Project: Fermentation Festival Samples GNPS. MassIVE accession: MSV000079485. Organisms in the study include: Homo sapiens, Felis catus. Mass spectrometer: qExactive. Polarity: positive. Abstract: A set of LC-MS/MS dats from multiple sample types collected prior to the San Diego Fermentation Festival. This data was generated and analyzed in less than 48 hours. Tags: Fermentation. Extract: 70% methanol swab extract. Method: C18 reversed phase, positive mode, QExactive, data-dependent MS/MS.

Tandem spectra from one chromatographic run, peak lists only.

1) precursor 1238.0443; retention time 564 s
STRONG, over 25% | 643.526 617.510
WEAK, up to 25% | 339.288 361.271

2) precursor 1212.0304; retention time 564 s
STRONG, over 25% | 617.510 643.526
WEAK, up to 25% | 591.495 339.289 361.270 313.274 1125.394 209.115 570.530 111.994 335.257

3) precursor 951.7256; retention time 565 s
STRONG, over 25% | 951.723 669.469 655.490
WEAK, up to 25% | 639.495 653.474 333.203 335.218 319.225 641.509 823.605 863.632 671.490 351.214 821.590 193.977 107.086 109.102 147.118 285.230 314.067 524.941 277.215

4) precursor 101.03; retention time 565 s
STRONG, over 25% | 101.071 101.035 101.108
WEAK, up to 25% | 101.079

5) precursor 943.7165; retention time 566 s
STRONG, over 25% | 943.719 725.498 501.357 813.584 795.569 701.497 335.218 629.471 687.480 673.469 685.463 661.465
WEAK, up to 25% | 557.349 207.099 573.373 631.486 461.358 447.344 645.471 109.101 377.268 643.455

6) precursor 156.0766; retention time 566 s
STRONG, over 25% | 110.072 139.074
WEAK, up to 25% | 114.066 156.079 139.124 112.088 111.092

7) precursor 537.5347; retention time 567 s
STRONG, over 25% | 282.279
WEAK, up to 25% | 281.295 299.305

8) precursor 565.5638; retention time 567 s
STRONG, over 25% | 310.310 282.279
WEAK, up to 25% | 281.295 309.326 299.306 327.336

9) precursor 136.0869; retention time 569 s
STRONG, over 25% | 136.087 109.076
WEAK, up to 25% | 119.061 109.011 107.061 121.064 121.088

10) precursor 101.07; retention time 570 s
STRONG, over 25% | 101.071 101.035 101.108
WEAK, up to 25% | 101.079

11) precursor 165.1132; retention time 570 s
STRONG, over 25% | 165.113 124.087 148.087
WEAK, up to 25% | 122.071 111.092 125.095 123.066 123.092 107.061 138.103 137.060 111.079 109.076 110.072 119.086 137.096 124.051 121.076 147.081 123.080 137.133 112.087

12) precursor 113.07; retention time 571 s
STRONG, over 25% | 113.071
WEAK, up to 25% | 111.092

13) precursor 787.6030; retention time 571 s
STRONG, over 25% | 787.605 211.094
WEAK, up to 25% | 531.363 505.348 577.518 764.522 599.497 227.128 764.852 483.369 249.109 491.258 189.112 121.102 648.756 105.086 109.102

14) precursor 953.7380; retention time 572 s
STRONG, over 25% | 953.738
WEAK, up to 25% | 671.484 639.494 655.491 657.504 865.654 823.609 335.219 837.613 641.509 935.752 353.230 319.224 673.499 333.202 711.515 121.102 932.188 321.237 107.953

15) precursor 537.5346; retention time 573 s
STRONG, over 25% | 282.279
WEAK, up to 25% | 281.295 299.305

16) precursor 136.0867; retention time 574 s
STRONG, over 25% | 136.087 109.076
WEAK, up to 25% | 119.060 121.101 121.064 107.060

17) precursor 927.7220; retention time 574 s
STRONG, over 25% | 927.723 797.587 839.633 613.483
WEAK, up to 25% | 825.619 671.483 353.230 615.495 631.490 685.503 319.226 335.220 811.610 909.721 629.478 647.489 321.241 641.505 713.531 109.101 645.473 541.391

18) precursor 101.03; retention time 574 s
STRONG, over 25% | 101.071 101.035 101.108
WEAK, up to 25% | 101.079

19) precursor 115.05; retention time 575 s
STRONG, over 25% | 115.050
WEAK, up to 25% | 112.075 112.050

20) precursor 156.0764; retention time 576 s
STRONG, over 25% | 110.071 139.074
WEAK, up to 25% | 114.066 156.079 115.106 138.066 103.075

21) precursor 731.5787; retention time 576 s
STRONG, over 25% | 731.577 321.240 475.338
WEAK, up to 25% | 615.491 411.346 503.368 209.115 708.173 269.067 109.102 105.124

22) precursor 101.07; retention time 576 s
STRONG, over 25% | 101.071 101.035 101.108
WEAK, up to 25% | 101.079

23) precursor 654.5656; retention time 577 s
STRONG, over 25% | 355.284 409.330 549.487 109.101
WEAK, up to 25% | 211.205 381.299 383.315 135.117 123.117 265.252 121.101 111.117 137.132 149.132 247.242 237.221 151.148 107.086 239.237 165.163 193.195 145.085

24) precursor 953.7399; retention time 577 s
STRONG, over 25% | 953.737 865.650 823.606 671.486 639.497
WEAK, up to 25% | 641.509 655.490 657.504 837.623 353.228 335.218 673.501 935.731 583.396 321.238 319.225 567.403 711.519 541.346 653.476 317.210 527.369

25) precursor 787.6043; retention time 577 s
STRONG, over 25% | 787.605 211.094 505.350
WEAK, up to 25% | 531.365 577.518 227.128 599.498 249.109 125.096 483.368 189.112 109.101 265.252 151.097 509.384 135.117 452.913 764.845 468.967 508.443 113.980 326.041

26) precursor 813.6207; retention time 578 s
STRONG, over 25% | 813.619 531.365 211.094
WEAK, up to 25% | 603.534 227.127 625.518 535.270 189.112 531.288 509.386 125.096 249.110 121.101 135.003 103.027

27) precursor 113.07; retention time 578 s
STRONG, over 25% | 113.107 113.090 113.071
WEAK, up to 25% | 113.060 113.084

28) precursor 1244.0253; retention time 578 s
STRONG, over 25% | 633.505 523.471
WEAK, up to 25% | 355.284 545.454 383.315 377.265 405.297 211.205 239.237 109.101

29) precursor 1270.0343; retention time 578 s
STRONG, over 25% | 659.521 633.506 355.283
WEAK, up to 25% | 549.486 377.266 571.468 523.472 383.315 431.312 545.452 409.331 405.297 109.102 403.280 211.206 381.298 265.250

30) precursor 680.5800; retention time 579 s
STRONG, over 25% | 383.315 407.315 381.299 575.502 109.101 409.330 123.117 121.101
WEAK, up to 25% | 263.237 135.117 149.132 239.237 237.221 137.133 107.086 265.252 111.117 495.263 151.148 147.116 245.226 163.148

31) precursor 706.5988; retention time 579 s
STRONG, over 25% | 409.330 407.315 510.560 254.284 601.517 109.102 492.550 282.315 121.101 135.116
WEAK, up to 25% | 123.117 494.566 149.132 263.237 265.252 107.086 163.148 137.133 111.117 247.242 145.086 151.148

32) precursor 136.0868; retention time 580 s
STRONG, over 25% | 136.087 109.076
WEAK, up to 25% | 119.060 109.011 121.101 107.061 121.064 126.128

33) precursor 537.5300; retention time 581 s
STRONG, over 25% | 282.279
WEAK, up to 25% | 281.295 299.305

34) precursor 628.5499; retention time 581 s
STRONG, over 25% | 355.284 383.315 523.471
WEAK, up to 25% | 109.101 309.278 211.206 239.236 123.117 327.253 111.117 137.132 411.343 551.502 183.174

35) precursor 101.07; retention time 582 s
STRONG, over 25% | 101.071 101.035 101.108
WEAK, up to 25% | 101.079

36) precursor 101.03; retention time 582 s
STRONG, over 25% | 101.071 101.035 101.108
WEAK, up to 25% | 101.079

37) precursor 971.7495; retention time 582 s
STRONG, over 25% | 725.494 527.369 841.616 823.603 687.479
WEAK, up to 25% | 669.472 699.485 639.493 319.223 657.505 599.390 405.225 207.099 503.372 337.234 487.377 541.380 559.384 613.407 855.623 543.366 739.506

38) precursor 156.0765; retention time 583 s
STRONG, over 25% | 110.071 139.074
WEAK, up to 25% | 114.066 156.079 112.087

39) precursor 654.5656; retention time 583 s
STRONG, over 25% | 355.283 381.299 409.330 109.101 549.487
WEAK, up to 25% | 383.314 265.252 135.117 123.117 211.206 121.101 239.236 111.117 137.132 247.242 577.522 151.147 149.132 107.086 125.132

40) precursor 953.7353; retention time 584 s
STRONG, over 25% | 953.740 671.485 823.601
WEAK, up to 25% | 639.495 655.494 319.223 641.507 335.217 657.503 825.619 837.624 669.468 865.647 353.231 935.723 317.209 337.236 711.518 418.077 541.344 527.371 229.002

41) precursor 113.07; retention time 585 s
STRONG, over 25% | 113.071
WEAK, up to 25% | 105.957

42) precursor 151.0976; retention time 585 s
STRONG, over 25% | 151.098 111.079 110.072
WEAK, up to 25% | 124.087 134.071 109.076 107.086 105.070 109.065

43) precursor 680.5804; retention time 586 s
STRONG, over 25% | 383.315 407.315 109.101 381.299 575.502 123.117 495.263
WEAK, up to 25% | 121.101 239.235 149.133 409.331 135.117 145.086 263.237 137.132 163.148 151.148 161.132 107.086 111.117 175.148 442.735

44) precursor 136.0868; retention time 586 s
STRONG, over 25% | 136.087 109.076
WEAK, up to 25% | 119.060 107.061 121.064 109.011 121.102 108.089

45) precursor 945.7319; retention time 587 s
STRONG, over 25% | 685.464 501.354
WEAK, up to 25% | 797.588 815.600 573.374 945.737 207.099 673.465 613.478 429.223 631.489 319.224 699.480 337.235 541.346 559.359 447.347 615.424

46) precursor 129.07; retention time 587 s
STRONG, over 25% | 112.095
WEAK, up to 25% | 111.092 111.081 101.071

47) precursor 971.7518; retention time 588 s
STRONG, over 25% | 711.479
WEAK, up to 25% | 527.370 823.605 841.615 599.390 639.494 657.510 641.435 207.099 699.476 319.224 541.350 543.365 559.354 429.224 971.745 727.470 337.234 673.466 557.309 725.496 473.358

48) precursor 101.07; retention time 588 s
STRONG, over 25% | 101.071 101.035 101.108
WEAK, up to 25% | 101.079

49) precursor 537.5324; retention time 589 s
STRONG, over 25% | 282.279
WEAK, up to 25% | 281.294 299.305

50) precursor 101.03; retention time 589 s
STRONG, over 25% | 101.071 101.035 101.108
WEAK, up to 25% | 101.079

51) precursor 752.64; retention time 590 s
STRONG, over 25% | 453.357 479.372 577.517 109.102 159.101 121.101 141.091 265.253
WEAK, up to 25% | 135.117 123.117 239.236 149.133 439.377 111.117 107.086 123.080 247.241 515.170 339.288 396.676 137.133 409.945

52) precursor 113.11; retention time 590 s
STRONG, over 25% | 113.107 113.090 113.071
WEAK, up to 25% | 113.084 113.060

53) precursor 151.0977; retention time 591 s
STRONG, over 25% | 151.098 111.079 110.071
WEAK, up to 25% | 124.087 134.071 109.076 107.086 109.101 123.080 109.065 133.101 107.061

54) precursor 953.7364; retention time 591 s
STRONG, over 25% | 953.739
WEAK, up to 25% | 671.484 655.489 657.506 319.225 641.510 335.219 639.495 351.214 669.472 711.513 865.644 823.608 109.102 673.503 825.627 468.439 181.049 356.790 501.355

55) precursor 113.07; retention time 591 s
STRONG, over 25% | 113.107 113.090 113.071
WEAK, up to 25% | 113.060 113.084

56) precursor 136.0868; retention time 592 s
STRONG, over 25% | 136.087 109.076
WEAK, up to 25% | 119.060 107.060 107.086

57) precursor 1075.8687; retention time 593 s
STRONG, over 25% | 229.001 602.489 770.677 214.985 601.487 213.006 232.996 171.014
WEAK, up to 25% | 281.105 230.002 247.012 325.076 267.091 283.084 197.011 769.666 254.962 339.091 214.006 299.079 254.997 240.983

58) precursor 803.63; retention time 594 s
STRONG, over 25% | 673.502 413.265 687.519 561.409 489.391 377.266
WEAK, up to 25% | 181.047 301.140 449.285 701.534 501.352 321.203 467.408 505.346 349.232 603.458 365.193 207.098 575.428 547.392 253.068 780.704

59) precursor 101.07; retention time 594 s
STRONG, over 25% | 101.071 101.035 101.108
WEAK, up to 25% | 101.079

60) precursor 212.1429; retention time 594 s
STRONG, over 25% | 212.143 181.101
WEAK, up to 25% | 120.081 197.132 106.897 155.845

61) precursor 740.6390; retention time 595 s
STRONG, over 25% | 467.372 109.101 551.503 173.117
WEAK, up to 25% | 239.236 155.106 123.117 119.086 137.096 137.132 111.117 495.398 313.273 551.426

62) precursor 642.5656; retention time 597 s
STRONG, over 25% | 369.299 383.315 537.487 109.101
WEAK, up to 25% | 355.283 123.117 225.221 239.236 397.329 137.132 111.117 211.206 309.279 151.148 125.133 341.268 221.226 207.211 411.345

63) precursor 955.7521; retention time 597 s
STRONG, over 25% | 839.635 955.754 825.619 641.510 713.534
WEAK, up to 25% | 937.743 853.648 673.499 657.507 321.239 491.294 671.484 557.380 547.359 503.369 541.385 639.494 337.234 655.483 727.545 487.372 319.224
